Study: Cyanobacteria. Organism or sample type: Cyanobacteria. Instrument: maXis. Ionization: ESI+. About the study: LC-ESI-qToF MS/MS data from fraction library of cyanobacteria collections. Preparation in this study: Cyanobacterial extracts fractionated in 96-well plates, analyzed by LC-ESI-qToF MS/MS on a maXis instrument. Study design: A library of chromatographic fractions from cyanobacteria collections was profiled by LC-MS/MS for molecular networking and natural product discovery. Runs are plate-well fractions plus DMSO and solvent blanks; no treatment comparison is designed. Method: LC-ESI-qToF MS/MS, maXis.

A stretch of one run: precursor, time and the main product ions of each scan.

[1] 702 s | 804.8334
90.095: I = 90
146.117: I = 276
226.952: I = 999
242.921: I = 148
294.942: I = 100
362.931: I = 305
430.913: I = 358
431.910: I = 91
494.568: I = 128
498.905: I = 232
566.895: I = 110
603.462: I = 130
634.877: I = 325
749.782: I = 88
770.856: I = 102
801.662: I = 88
802.631: I = 111
803.094: I = 99

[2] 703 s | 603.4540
158.964: I = 132
226.951: I = 275
227.949: I = 63
276.162: I = 52
291.197: I = 84
296.319: I = 51
345.872: I = 50
362.925: I = 135
430.918: I = 77
431.919: I = 59
432.910: I = 67
498.915: I = 65
533.314: I = 57
600.568: I = 53
600.623: I = 62
601.384: I = 61
601.458: I = 121
603.460: I = 999

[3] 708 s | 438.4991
147.947: I = 47
287.062: I = 39
297.227: I = 44
340.018: I = 38
354.344: I = 39
370.955: I = 41
371.167: I = 41
391.378: I = 38
400.973: I = 37
436.305: I = 39
436.493: I = 45
438.502: I = 999

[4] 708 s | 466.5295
103.955: I = 52
148.851: I = 53
158.963: I = 50
226.951: I = 60
243.025: I = 63
246.957: I = 50
271.284: I = 57
335.147: I = 57
343.167: I = 53
364.262: I = 58
397.310: I = 62
403.208: I = 54
429.106: I = 56
463.366: I = 49
463.777: I = 69
464.309: I = 70
464.516: I = 63
466.532: I = 999

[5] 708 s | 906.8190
158.962: I = 116
226.951: I = 999
227.944: I = 71
265.960: I = 86
294.943: I = 97
362.925: I = 266
430.909: I = 227
498.900: I = 79
503.005: I = 76
566.885: I = 180
625.268: I = 97
626.271: I = 82
634.877: I = 109
701.557: I = 71
702.867: I = 145
770.851: I = 190
903.571: I = 137
904.558: I = 86

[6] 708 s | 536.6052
174.877: I = 68
179.060: I = 67
254.288: I = 91
263.225: I = 72
284.294: I = 144
331.821: I = 60
441.304: I = 63
459.731: I = 64
482.510: I = 63
493.338: I = 60
494.529: I = 59
498.933: I = 73
519.553: I = 61
533.316: I = 69
533.376: I = 141
533.443: I = 68
534.557: I = 257
536.605: I = 999

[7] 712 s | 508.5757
134.100: I = 48
179.010: I = 31
214.217: I = 35
243.289: I = 39
256.263: I = 35
256.305: I = 36
266.863: I = 37
270.312: I = 63
271.329: I = 34
284.293: I = 38
284.347: I = 44
297.848: I = 32
354.103: I = 45
380.057: I = 37
460.349: I = 41
506.526: I = 103
506.554: I = 56
508.577: I = 999

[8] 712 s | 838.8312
158.958: I = 227
226.950: I = 999
227.949: I = 113
263.130: I = 105
294.939: I = 105
298.968: I = 97
326.879: I = 105
362.925: I = 352
404.951: I = 103
430.913: I = 268
566.883: I = 239
566.995: I = 109
588.542: I = 107
634.873: I = 268
702.854: I = 258
758.753: I = 113
770.917: I = 119
771.883: I = 159

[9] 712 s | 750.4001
156.987: I = 67
226.949: I = 137
303.161: I = 78
320.872: I = 70
409.273: I = 67
487.183: I = 66
494.566: I = 73
639.020: I = 67
675.532: I = 70
693.344: I = 98
695.346: I = 197
709.376: I = 999
710.379: I = 668
711.377: I = 821
712.375: I = 222
746.844: I = 284
747.851: I = 218
748.838: I = 79

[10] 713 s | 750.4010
137.088: I = 60
158.964: I = 95
226.949: I = 113
227.948: I = 59
276.976: I = 60
362.926: I = 83
676.161: I = 67
693.339: I = 172
695.349: I = 81
709.379: I = 999
710.382: I = 432
711.378: I = 538
712.382: I = 175
713.382: I = 200
746.552: I = 74
746.849: I = 293
747.854: I = 273
748.847: I = 87

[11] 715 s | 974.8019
158.964: I = 100
226.952: I = 999
269.962: I = 85
294.943: I = 205
355.920: I = 95
362.929: I = 382
430.914: I = 301
566.888: I = 160
626.746: I = 77
634.878: I = 85
702.868: I = 307
702.932: I = 92
703.863: I = 111
770.852: I = 250
771.868: I = 113
838.828: I = 406
839.851: I = 111
906.824: I = 116

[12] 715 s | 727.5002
133.995: I = 139
158.962: I = 111
226.951: I = 148
252.875: I = 123
277.924: I = 95
320.863: I = 288
352.898: I = 114
362.965: I = 98
389.848: I = 102
422.867: I = 123
442.871: I = 123
592.827: I = 98
685.367: I = 114
685.439: I = 999
686.442: I = 452
687.437: I = 123
725.509: I = 127
727.510: I = 404

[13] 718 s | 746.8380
226.953: I = 168
243.945: I = 82
252.868: I = 78
268.951: I = 93
324.189: I = 92
362.925: I = 73
385.321: I = 78
430.925: I = 85
480.570: I = 87
494.567: I = 104
521.474: I = 78
582.859: I = 80
609.909: I = 87
686.426: I = 71
709.380: I = 999
710.382: I = 320
711.385: I = 235
746.847: I = 357

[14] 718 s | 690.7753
90.977: I = 78
200.964: I = 71
342.131: I = 88
352.906: I = 96
354.845: I = 83
375.785: I = 118
385.177: I = 83
405.312: I = 73
417.447: I = 73
422.881: I = 71
423.889: I = 75
510.060: I = 71
554.769: I = 83
612.530: I = 76
686.438: I = 243
687.447: I = 999
688.448: I = 386
690.784: I = 149

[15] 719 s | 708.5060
226.951: I = 83
363.174: I = 59
383.137: I = 73
431.920: I = 64
439.204: I = 300
440.205: I = 72
495.268: I = 999
496.272: I = 387
497.276: I = 62
551.332: I = 595
552.335: I = 182
607.394: I = 198
608.398: I = 135
609.400: I = 91
663.454: I = 530
664.455: I = 315
665.456: I = 120
708.512: I = 848

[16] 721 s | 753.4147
158.965: I = 126
226.948: I = 164
362.923: I = 126
430.919: I = 72
495.557: I = 63
528.004: I = 49
685.437: I = 999
686.433: I = 532
687.440: I = 125
694.360: I = 105
709.379: I = 653
710.380: I = 237
711.379: I = 443
712.376: I = 243
713.373: I = 129
750.510: I = 97
751.526: I = 62
753.418: I = 200

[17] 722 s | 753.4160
94.068: I = 102
158.966: I = 78
226.951: I = 109
685.342: I = 59
685.436: I = 999
686.440: I = 739
687.451: I = 161
687.502: I = 90
694.353: I = 68
695.357: I = 75
709.379: I = 413
710.379: I = 236
711.376: I = 356
712.382: I = 135
713.386: I = 105
750.355: I = 67
750.605: I = 111
753.417: I = 102

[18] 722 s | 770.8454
108.081: I = 309
158.963: I = 319
159.970: I = 241
195.006: I = 82
226.951: I = 999
328.939: I = 76
362.923: I = 162
385.015: I = 87
430.916: I = 294
498.900: I = 574
566.888: I = 244
567.897: I = 84
634.871: I = 130
663.468: I = 80
685.438: I = 84
724.059: I = 76
726.407: I = 80
768.522: I = 79

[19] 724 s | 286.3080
117.959: I = 107
163.055: I = 78
216.914: I = 96
218.920: I = 96
250.091: I = 137
262.762: I = 83
279.774: I = 102
284.304: I = 104
284.327: I = 196
286.307: I = 999

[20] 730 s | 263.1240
90.900: I = 68
113.055: I = 65
113.144: I = 105
129.987: I = 122
162.083: I = 68
209.136: I = 47
217.111: I = 65
221.154: I = 65
236.042: I = 75
236.954: I = 95
239.855: I = 68
242.867: I = 82
243.053: I = 79
260.288: I = 90
261.129: I = 999
263.125: I = 939

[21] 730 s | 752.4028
158.962: I = 103
226.951: I = 253
362.938: I = 111
430.913: I = 142
494.569: I = 124
613.895: I = 91
631.417: I = 99
685.435: I = 313
686.428: I = 132
693.365: I = 99
694.350: I = 115
696.335: I = 93
709.377: I = 999
710.380: I = 675
711.380: I = 546
712.381: I = 194
713.370: I = 247
749.465: I = 97

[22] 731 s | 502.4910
158.962: I = 21
159.970: I = 25
184.890: I = 23
226.951: I = 131
227.955: I = 39
301.929: I = 14
320.867: I = 21
329.837: I = 16
330.144: I = 15
362.921: I = 20
370.227: I = 14
388.848: I = 15
446.016: I = 14
499.370: I = 19
500.245: I = 13
500.341: I = 16
500.511: I = 64
502.494: I = 999

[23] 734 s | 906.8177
128.987: I = 108
158.964: I = 144
226.949: I = 999
227.949: I = 177
294.942: I = 171
362.924: I = 350
411.030: I = 116
415.237: I = 93
430.914: I = 148
431.908: I = 140
498.906: I = 192
527.229: I = 93
634.877: I = 361
662.292: I = 91
702.859: I = 161
770.847: I = 442
772.810: I = 97
903.557: I = 112

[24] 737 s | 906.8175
158.963: I = 102
226.952: I = 999
227.956: I = 114
294.934: I = 238
362.925: I = 280
430.908: I = 171
498.899: I = 144
537.225: I = 138
538.229: I = 102
555.229: I = 128
566.881: I = 197
614.235: I = 90
631.251: I = 96
634.872: I = 193
702.863: I = 230
770.853: I = 227
771.868: I = 89
886.559: I = 92

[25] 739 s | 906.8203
158.962: I = 236
226.950: I = 999
227.965: I = 130
242.920: I = 137
294.939: I = 137
362.926: I = 175
430.919: I = 261
498.894: I = 210
537.225: I = 142
555.233: I = 129
556.237: I = 153
567.881: I = 116
587.260: I = 141
613.241: I = 116
614.241: I = 203
634.879: I = 297
702.868: I = 118
770.851: I = 379

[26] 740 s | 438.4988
114.090: I = 69
149.026: I = 65
197.201: I = 77
214.244: I = 64
244.010: I = 65
338.918: I = 60
358.141: I = 72
362.930: I = 59
369.179: I = 65
371.163: I = 50
389.714: I = 94
438.501: I = 999

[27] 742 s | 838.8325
158.961: I = 188
226.951: I = 999
227.950: I = 138
238.221: I = 116
292.201: I = 113
294.940: I = 205
336.924: I = 142
362.930: I = 316
430.914: I = 257
452.531: I = 113
498.899: I = 166
507.138: I = 111
565.566: I = 109
566.894: I = 722
568.909: I = 150
634.871: I = 261
702.861: I = 330
770.850: I = 130

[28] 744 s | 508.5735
159.158: I = 33
170.980: I = 44
174.935: I = 32
226.248: I = 34
256.263: I = 48
263.122: I = 41
284.296: I = 88
286.305: I = 38
296.333: I = 31
304.110: I = 39
393.366: I = 32
418.201: I = 32
441.297: I = 34
466.509: I = 52
469.346: I = 33
469.385: I = 32
504.700: I = 34
508.581: I = 999

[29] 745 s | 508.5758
159.965: I = 44
182.901: I = 43
217.981: I = 48
235.087: I = 41
254.277: I = 42
256.264: I = 69
256.303: I = 68
270.319: I = 56
284.296: I = 51
286.298: I = 48
297.142: I = 52
312.339: I = 47
371.256: I = 48
475.311: I = 49
505.295: I = 41
506.530: I = 98
506.570: I = 62
508.582: I = 999

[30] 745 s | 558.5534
181.048: I = 68
226.956: I = 89
330.229: I = 79
347.254: I = 69
352.901: I = 155
387.079: I = 89
390.096: I = 71
430.431: I = 73
460.305: I = 92
465.534: I = 87
485.397: I = 63
491.242: I = 73
499.442: I = 68
501.379: I = 66
525.839: I = 79
555.347: I = 69
556.328: I = 63
558.561: I = 999

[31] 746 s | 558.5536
158.964: I = 99
216.912: I = 85
218.927: I = 85
226.948: I = 202
242.287: I = 69
293.894: I = 90
298.918: I = 67
352.900: I = 80
378.697: I = 92
412.169: I = 114
420.892: I = 215
499.262: I = 83
525.330: I = 99
531.516: I = 74
534.963: I = 87
555.584: I = 83
555.847: I = 94
558.554: I = 999

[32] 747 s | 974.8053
146.121: I = 100
158.964: I = 178
177.090: I = 108
226.950: I = 999
227.957: I = 127
242.929: I = 106
362.923: I = 481
430.961: I = 136
494.557: I = 125
498.893: I = 169
566.890: I = 144
702.859: I = 184
770.851: I = 116
838.839: I = 286
888.579: I = 110
906.820: I = 171
909.551: I = 123
971.573: I = 108

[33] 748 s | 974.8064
117.837: I = 122
177.167: I = 140
226.950: I = 999
227.954: I = 181
294.933: I = 338
362.926: I = 243
363.928: I = 299
430.911: I = 207
494.566: I = 308
501.476: I = 138
566.885: I = 243
605.506: I = 135
631.237: I = 152
634.879: I = 285
702.859: I = 202
770.847: I = 411
838.775: I = 131
838.837: I = 186

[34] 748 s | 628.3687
136.038: I = 155
184.884: I = 84
218.128: I = 106
226.953: I = 123
235.132: I = 104
242.923: I = 82
248.170: I = 91
306.973: I = 88
404.122: I = 201
405.127: I = 113
430.907: I = 88
515.659: I = 93
516.236: I = 155
517.248: I = 276
576.816: I = 101
624.614: I = 99
626.665: I = 143
628.373: I = 999

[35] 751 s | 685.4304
74.885: I = 20
151.165: I = 22
226.952: I = 48
233.119: I = 23
294.932: I = 25
347.305: I = 19
352.896: I = 19
362.927: I = 30
379.917: I = 38
430.901: I = 34
447.912: I = 21
455.308: I = 20
498.942: I = 21
548.332: I = 21
566.900: I = 30
621.454: I = 26
624.857: I = 21
685.432: I = 999
